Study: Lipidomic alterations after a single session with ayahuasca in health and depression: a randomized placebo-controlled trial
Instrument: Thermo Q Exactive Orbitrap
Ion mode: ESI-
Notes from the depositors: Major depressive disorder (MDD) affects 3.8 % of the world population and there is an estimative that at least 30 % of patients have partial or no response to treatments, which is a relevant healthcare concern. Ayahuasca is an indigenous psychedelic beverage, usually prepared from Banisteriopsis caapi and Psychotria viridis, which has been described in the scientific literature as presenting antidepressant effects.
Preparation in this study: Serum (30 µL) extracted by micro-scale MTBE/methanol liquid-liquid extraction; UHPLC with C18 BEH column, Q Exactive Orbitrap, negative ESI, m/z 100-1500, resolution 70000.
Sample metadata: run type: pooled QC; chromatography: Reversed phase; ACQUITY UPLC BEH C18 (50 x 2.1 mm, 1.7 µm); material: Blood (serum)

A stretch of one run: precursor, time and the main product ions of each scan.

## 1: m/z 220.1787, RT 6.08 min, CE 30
- 15-100%: 59.014 61.988 178.985 220.179
- 0-15%: 60.017 61.018 123.902 174.992 175.996 176.997 218.007

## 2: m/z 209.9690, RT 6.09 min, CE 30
- 15-100%: 124.991
- 0-15%: 61.988 96.960 127.001 154.947 167.020 172.958

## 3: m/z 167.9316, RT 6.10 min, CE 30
- 15-100%: 61.988 82.954
- 0-15%: 76.970 84.951 125.097 149.010 167.932

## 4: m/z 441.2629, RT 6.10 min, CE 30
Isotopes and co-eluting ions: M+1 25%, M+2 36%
- 15-100%: 59.014 61.988 201.026 202.988 217.003 292.892 370.869
- 0-15%: 112.986 128.956 139.970 174.992 202.971 238.177 276.935 292.678 359.016 360.977

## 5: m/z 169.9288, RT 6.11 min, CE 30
- 15-100%: 61.988 82.954 84.951
- 0-15%: 125.097

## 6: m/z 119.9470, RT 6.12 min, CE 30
- 15-100%: 61.988
- 0-15%: 59.014 93.034

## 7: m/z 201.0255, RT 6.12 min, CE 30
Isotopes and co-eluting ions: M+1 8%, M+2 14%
- 15-100%: 59.014 201.025
- 0-15%: 157.036 159.015 174.992 199.170

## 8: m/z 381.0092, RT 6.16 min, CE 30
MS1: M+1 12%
- 15-100%: 59.014 61.988 217.003
- 0-15%: 174.992 218.006 283.264 284.268 297.153

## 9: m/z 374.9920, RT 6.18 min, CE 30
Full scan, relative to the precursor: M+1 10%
- 15-100%: 59.014 61.988 174.992 217.003
- 0-15%: 218.006 274.881 292.892 314.874

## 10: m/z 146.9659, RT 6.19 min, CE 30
- 15-100%: 61.988

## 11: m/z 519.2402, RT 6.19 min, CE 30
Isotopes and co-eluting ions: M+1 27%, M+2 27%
- 15-100%: 61.988 68.996 112.986
- 0-15%: 59.014 154.947 217.003

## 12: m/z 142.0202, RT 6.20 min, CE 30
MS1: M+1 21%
- 15-100%: 59.014
- 0-15%: 60.017

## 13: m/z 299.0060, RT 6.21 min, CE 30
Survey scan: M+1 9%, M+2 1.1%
- 15-100%: 59.014 174.992 217.003
- 0-15%: 218.006

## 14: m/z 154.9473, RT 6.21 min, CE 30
- 15-100%: 59.014 154.947
- 0-15%: 60.017

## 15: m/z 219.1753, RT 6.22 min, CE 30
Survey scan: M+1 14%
- 15-100%: 59.014 174.992 217.003 219.175
- 0-15%: 60.017 61.988 175.996 178.985

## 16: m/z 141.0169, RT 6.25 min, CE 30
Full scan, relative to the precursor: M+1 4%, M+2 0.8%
- 15-100%: 59.014

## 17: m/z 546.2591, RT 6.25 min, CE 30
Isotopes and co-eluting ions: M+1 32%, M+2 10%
- 15-100%: 61.988
- 0-15%: 59.014

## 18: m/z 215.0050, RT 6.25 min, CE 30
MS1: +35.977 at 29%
- 15-100%: 59.014 174.992
- 0-15%: 154.947

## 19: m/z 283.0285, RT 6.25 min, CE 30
- 15-100%: 59.014 201.025 202.027 281.249
- 0-15%: 157.036 174.992 202.987 203.024 217.003

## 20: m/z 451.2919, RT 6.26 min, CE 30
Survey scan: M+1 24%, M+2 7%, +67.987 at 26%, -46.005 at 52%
- 15-100%: 59.014 61.988 370.869 392.853
- 0-15%: 51.027 82.954 94.981 136.852 280.131 283.264 288.883 338.976 371.870 390.862 405.285

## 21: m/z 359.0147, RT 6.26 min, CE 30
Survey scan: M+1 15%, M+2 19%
- 15-100%: 59.014 61.988 174.992 201.025 217.003
- 0-15%: 91.916 112.985 194.926 194.941 202.027 202.987 218.006 232.925 304.965

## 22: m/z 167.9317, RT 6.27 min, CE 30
- 15-100%: 61.988 82.954
- 0-15%: 76.970 84.951 125.097 149.009 167.932

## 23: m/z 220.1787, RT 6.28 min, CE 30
- 15-100%: 59.014 61.988 178.985 220.179
- 0-15%: 60.017 61.018 123.902 174.992 175.996 176.997 218.007

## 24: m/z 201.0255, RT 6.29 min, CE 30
- 15-100%: 59.014 201.025
- 0-15%: 157.036 159.015 174.992 199.171

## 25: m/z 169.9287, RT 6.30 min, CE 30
- 15-100%: 61.988 82.954 84.951
- 0-15%: 125.097

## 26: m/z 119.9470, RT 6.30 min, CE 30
- 15-100%: 61.988
- 0-15%: 59.014 93.035

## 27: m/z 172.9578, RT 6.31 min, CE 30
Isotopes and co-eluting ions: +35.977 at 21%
- 15-100%: 154.947
- 0-15%: 155.947 171.139 172.958

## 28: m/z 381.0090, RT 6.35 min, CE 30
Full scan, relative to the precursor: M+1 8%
- 15-100%: 59.014 61.988 217.003
- 0-15%: 174.992 218.006 283.264

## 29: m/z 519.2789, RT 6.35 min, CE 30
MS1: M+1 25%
- 15-100%: 61.988 68.996 112.986
- 0-15%: 59.014 91.917 154.947 202.986 217.003

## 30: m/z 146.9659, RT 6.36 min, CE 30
- 15-100%: 61.988

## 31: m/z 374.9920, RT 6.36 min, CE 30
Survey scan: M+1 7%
- 15-100%: 59.014 174.992 217.003
- 0-15%: 61.988 218.006 226.986 274.881 314.873 374.992

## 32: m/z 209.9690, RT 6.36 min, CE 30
- 15-100%: 124.991
- 0-15%: 61.988 96.960 154.947 167.020 172.958

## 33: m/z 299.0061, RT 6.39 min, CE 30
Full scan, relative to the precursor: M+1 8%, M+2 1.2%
- 15-100%: 59.014 174.992 217.003
- 0-15%: 218.006 297.152 297.243

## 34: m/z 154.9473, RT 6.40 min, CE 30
- 15-100%: 59.014 154.947

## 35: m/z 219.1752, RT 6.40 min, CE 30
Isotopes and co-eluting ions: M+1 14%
- 15-100%: 59.014 174.992 217.003 219.175
- 0-15%: 60.017 61.988 175.996 178.985

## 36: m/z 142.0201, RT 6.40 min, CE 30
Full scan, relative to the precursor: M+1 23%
- 15-100%: 59.014

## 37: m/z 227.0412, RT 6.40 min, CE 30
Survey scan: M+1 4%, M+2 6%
- 15-100%: 59.014
- 0-15%: 167.020

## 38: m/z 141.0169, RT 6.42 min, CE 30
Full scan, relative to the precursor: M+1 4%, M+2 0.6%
- 15-100%: 59.014

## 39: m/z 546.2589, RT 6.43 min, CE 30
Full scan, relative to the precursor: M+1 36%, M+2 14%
- 15-100%: 61.988
- 0-15%: 59.014

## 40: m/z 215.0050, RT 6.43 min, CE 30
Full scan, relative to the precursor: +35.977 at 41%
- 15-100%: 59.014 174.992
- 0-15%: 154.947 215.009

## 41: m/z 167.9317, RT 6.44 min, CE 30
- 15-100%: 61.988 82.954
- 0-15%: 76.970 84.951 125.097 149.010 167.932

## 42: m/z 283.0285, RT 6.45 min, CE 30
- 15-100%: 59.014 201.025 202.027 281.249
- 0-15%: 157.036 174.992 200.945 202.987 203.023 217.003

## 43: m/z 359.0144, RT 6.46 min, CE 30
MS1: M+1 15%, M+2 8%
- 15-100%: 59.014 61.988 174.992 201.025 217.003
- 0-15%: 112.985 176.929 194.940 202.027 202.987 218.006 232.925 276.943 304.964

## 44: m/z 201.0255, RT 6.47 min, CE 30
- 15-100%: 59.014 201.025
- 0-15%: 157.035 159.015 174.993 199.171

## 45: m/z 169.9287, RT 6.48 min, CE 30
- 15-100%: 61.988 82.954 84.951
- 0-15%: 125.097

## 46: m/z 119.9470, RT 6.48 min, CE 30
- 15-100%: 61.988
- 0-15%: 59.014 93.035

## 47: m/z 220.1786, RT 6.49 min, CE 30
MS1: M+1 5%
- 15-100%: 59.014 178.985 220.179
- 0-15%: 60.017 61.018 61.988 123.902 154.947 172.958 174.992 175.996 176.997 218.007

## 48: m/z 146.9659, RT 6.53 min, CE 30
- 15-100%: 61.988

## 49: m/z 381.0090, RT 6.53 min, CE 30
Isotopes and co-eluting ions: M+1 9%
- 15-100%: 59.014 61.988 217.003
- 0-15%: 174.992 218.006 283.264 297.153

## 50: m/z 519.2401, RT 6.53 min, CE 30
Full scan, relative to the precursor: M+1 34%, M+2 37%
- 15-100%: 61.988 68.996 112.986
- 0-15%: 59.014 154.947 217.004

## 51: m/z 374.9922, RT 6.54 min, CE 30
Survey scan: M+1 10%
- 15-100%: 59.014 61.988 174.992 217.003
- 0-15%: 218.006 274.882 292.892 314.873

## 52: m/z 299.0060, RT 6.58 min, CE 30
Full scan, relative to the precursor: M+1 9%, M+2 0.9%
- 15-100%: 59.014 174.992 217.003
- 0-15%: 218.006 297.153

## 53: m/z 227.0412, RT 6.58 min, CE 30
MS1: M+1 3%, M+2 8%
- 15-100%: 59.014
- 0-15%: 60.017 167.020

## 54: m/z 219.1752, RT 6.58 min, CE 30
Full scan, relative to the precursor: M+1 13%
- 15-100%: 59.014 174.992 217.003 219.175
- 0-15%: 60.017 61.018 61.988 175.996 178.985

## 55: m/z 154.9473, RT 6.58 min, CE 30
- 15-100%: 59.014 154.947
- 0-15%: 60.017 113.060

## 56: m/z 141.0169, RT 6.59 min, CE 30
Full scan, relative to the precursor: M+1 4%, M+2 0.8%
- 15-100%: 59.014

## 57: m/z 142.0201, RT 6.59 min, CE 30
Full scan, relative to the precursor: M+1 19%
- 15-100%: 59.014

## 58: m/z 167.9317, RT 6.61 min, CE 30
- 15-100%: 61.988 82.954
- 0-15%: 76.970 84.951 125.097 149.009 167.932

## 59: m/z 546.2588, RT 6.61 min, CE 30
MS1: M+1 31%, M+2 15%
- 15-100%: 61.988
- 0-15%: 59.014

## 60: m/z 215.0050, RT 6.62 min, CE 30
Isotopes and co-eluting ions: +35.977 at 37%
- 15-100%: 59.014 174.992
- 0-15%: 154.947

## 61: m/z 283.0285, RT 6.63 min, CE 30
- 15-100%: 59.014 201.025 202.027 281.248
- 0-15%: 157.035 174.992 200.945 202.988 217.003

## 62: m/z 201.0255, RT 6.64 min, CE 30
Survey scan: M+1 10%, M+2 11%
- 15-100%: 59.014 201.025
- 0-15%: 157.035 159.015 174.992 199.170

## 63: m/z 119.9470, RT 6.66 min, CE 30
- 15-100%: 61.988
- 0-15%: 59.014 93.034

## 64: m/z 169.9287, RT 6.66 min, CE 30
- 15-100%: 61.988 82.954 84.951
- 0-15%: 125.097

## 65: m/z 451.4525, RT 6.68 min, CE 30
- 15-100%: 59.014 61.988 370.868 392.854
- 0-15%: 64.015 91.916 94.981 270.926 283.266 312.688 371.868 390.858 405.286 414.829

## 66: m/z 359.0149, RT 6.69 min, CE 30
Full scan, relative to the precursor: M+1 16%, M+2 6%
- 15-100%: 59.014 61.988 174.992 201.025 202.987 217.003
- 0-15%: 112.985 176.929 194.940 218.006 232.924 304.965 359.016

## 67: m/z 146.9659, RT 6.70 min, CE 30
- 15-100%: 61.988

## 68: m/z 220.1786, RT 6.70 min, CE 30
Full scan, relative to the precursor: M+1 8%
- 15-100%: 59.014 61.988 178.985 220.179
- 0-15%: 60.017 61.018 123.902 154.947 174.992 175.996 176.997

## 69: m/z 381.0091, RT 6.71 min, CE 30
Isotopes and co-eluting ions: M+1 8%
- 15-100%: 59.014 61.988 217.003
- 0-15%: 174.992 218.006 283.264 297.152

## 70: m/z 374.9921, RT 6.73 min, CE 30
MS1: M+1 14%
- 15-100%: 59.014 61.988 174.992 217.003
- 0-15%: 82.954 218.006 274.881 292.891 314.874

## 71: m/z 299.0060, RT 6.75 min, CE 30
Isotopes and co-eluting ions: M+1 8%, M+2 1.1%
- 15-100%: 59.014 174.992 217.003
- 0-15%: 218.006 297.243

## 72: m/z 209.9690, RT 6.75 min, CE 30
- 15-100%: 124.991
- 0-15%: 59.014 61.988 96.960 154.947 167.020 172.958

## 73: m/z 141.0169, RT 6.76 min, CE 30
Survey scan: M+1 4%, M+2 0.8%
- 15-100%: 59.014

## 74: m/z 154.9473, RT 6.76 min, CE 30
- 15-100%: 59.014 154.947
